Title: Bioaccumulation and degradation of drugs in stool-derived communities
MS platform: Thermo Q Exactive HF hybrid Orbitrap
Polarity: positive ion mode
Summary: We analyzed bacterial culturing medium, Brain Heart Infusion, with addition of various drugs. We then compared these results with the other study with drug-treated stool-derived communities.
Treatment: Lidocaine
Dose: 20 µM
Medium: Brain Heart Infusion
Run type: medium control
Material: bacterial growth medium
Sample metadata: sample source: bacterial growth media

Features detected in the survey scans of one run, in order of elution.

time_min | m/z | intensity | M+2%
0.75 | 156.0656 | 2.6e6 | -
0.75 | 186.9810 | 1.6e6 | -
0.75 | 174.0761 | 1.3e6 | -
0.75 | 213.1020 | 1.0e6 | -
0.75 | 511.2556 | 9.6e5 | -
0.75 | 296.1353 | 9.6e5 | -
0.75 | 370.2336 | 8.8e5 | -
0.75 | 342.0746 | 8.5e5 | -
0.75 | 87.1003 | 8.1e5 | -
0.75 | 140.9958 | 7.4e5 | -
0.75 | 219.9789 | 5.9e5 | -
0.76 | 235.1182 | 3.1e6 | -
0.76 | 109.0226 | 5.3e5 | -
0.76 | 325.2275 | 2.6e6 | -
0.76 | 169.9773 | 5.9e5 | -
0.77 | 227.1541 | 4.6e6 | -
0.77 | 113.9639 | 2.0e6 | -
0.77 | 291.1554 | 1.4e6 | -
0.77 | 97.9691 | 1.2e6 | -
0.77 | 159.1129 | 1.2e6 | -
0.77 | 317.0302 | 1.1e6 | -
0.77 | 261.1447 | 9.6e5 | -
0.77 | 359.2655 | 8.3e5 | -
0.77 | 70.0656 | 7.7e5 | -
0.77 | 252.1229 | 7.1e5 | -
0.77 | 251.1751 | 5.7e5 | -
0.77 | 376.0596 | 4.9e5 | -
0.78 | 169.0761 | 4.4e6 | -
0.78 | 205.1700 | 4.3e6 | -
0.78 | 184.9857 | 3.8e6 | -
0.78 | 158.0813 | 2.3e6 | -
0.78 | 328.9155 | 1.9e6 | -
0.78 | 287.8888 | 1.1e6 | -
0.78 | 180.1020 | 1.1e6 | -
0.78 | 164.1363 | 7.9e5 | -
0.78 | 280.1810 | 5.5e5 | -
0.78 | 95.0607 | 5.4e5 | -
0.78 | 269.1133 | 5.2e5 | -
0.78 | 305.8994 | 4.9e5 | -
0.78 | 307.1651 | 4.0e5 | -
0.78 | 149.0234 | 4.0e5 | -
0.78 | 111.0555 | 3.6e5 | -
0.78 | 358.2338 | 3.3e5 | -
0.78 | 176.0918 | 2.2e6 | -
0.78 | 110.0651 | 1.6e6 | -
0.78 | 200.9958 | 1.2e6 | -
0.78 | 198.1127 | 8.3e5 | -
0.79 | 98.5124 | 3.1e6 | -
0.79 | 327.1552 | 6.7e5 | -
0.79 | 235.2105 | 5.8e5 | -
0.79 | 246.1340 | 5.6e5 | -
0.79 | 110.5220 | 5.2e5 | -
0.79 | 287.1963 | 3.3e5 | -
0.80 | 257.1494 | 1.9e6 | -
0.80 | 197.0922 | 1.7e6 | -
0.80 | 130.0864 | 1.7e6 | -
0.80 | 280.0428 | 1.2e6 | -
0.80 | 211.1266 | 1.2e6 | -
0.80 | 425.9729 | 9.5e5 | -
0.80 | 336.1898 | 8.0e5 | -
0.80 | 291.1344 | 7.0e5 | -
0.80 | 211.1441 | 5.3e5 | -
0.80 | 194.1039 | 5.2e5 | -
0.80 | 171.1127 | 4.6e5 | -
0.80 | 455.2868 | 4.6e5 | -
0.80 | 473.1162 | 4.4e5 | -
0.80 | 293.1479 | 4.0e5 | -
0.80 | 143.9592 | 4.0e5 | -
0.80 | 287.1601 | 3.7e5 | -
0.80 | 60.0450 | 3.2e6 | -
0.80 | 437.1166 | 1.8e6 | -
0.80 | 168.1132 | 1.5e6 | -
0.80 | 321.0695 | 1.4e6 | -
0.80 | 234.1339 | 8.9e5 | -
0.80 | 238.1076 | 8.5e5 | -
0.80 | 210.1127 | 8.5e5 | -
0.80 | 89.5072 | 7.6e5 | -
0.80 | 345.2216 | 4.6e5 | -
0.80 | 439.9841 | 4.2e5 | -
0.80 | 149.0710 | 3.3e5 | -
0.81 | 110.0651 | 2.7e6 | -
0.81 | 139.9880 | 1.4e6 | -
0.81 | 493.2658 | 9.5e5 | -
0.81 | 255.1338 | 8.0e5 | -
0.81 | 224.0118 | 7.5e5 | -
0.81 | 123.0966 | 4.8e5 | -
0.82 | 245.1498 | 1.8e6 | -
0.82 | 423.1028 | 1.3e6 | -
0.82 | 396.2129 | 7.2e5 | -
0.82 | 153.1023 | 5.8e5 | -
0.82 | 267.1327 | 5.7e5 | -
0.82 | 195.1227 | 5.1e5 | -
0.82 | 536.1060 | 4.5e5 | -
0.82 | 268.1294 | 4.5e5 | -
0.82 | 177.1022 | 4.5e5 | -
0.82 | 218.1540 | 3.8e5 | -
0.82 | 270.0172 | 3.7e5 | -
0.82 | 167.1543 | 3.7e5 | -
0.82 | 387.0884 | 3.4e5 | -
0.82 | 138.9954 | 2.9e6 | -
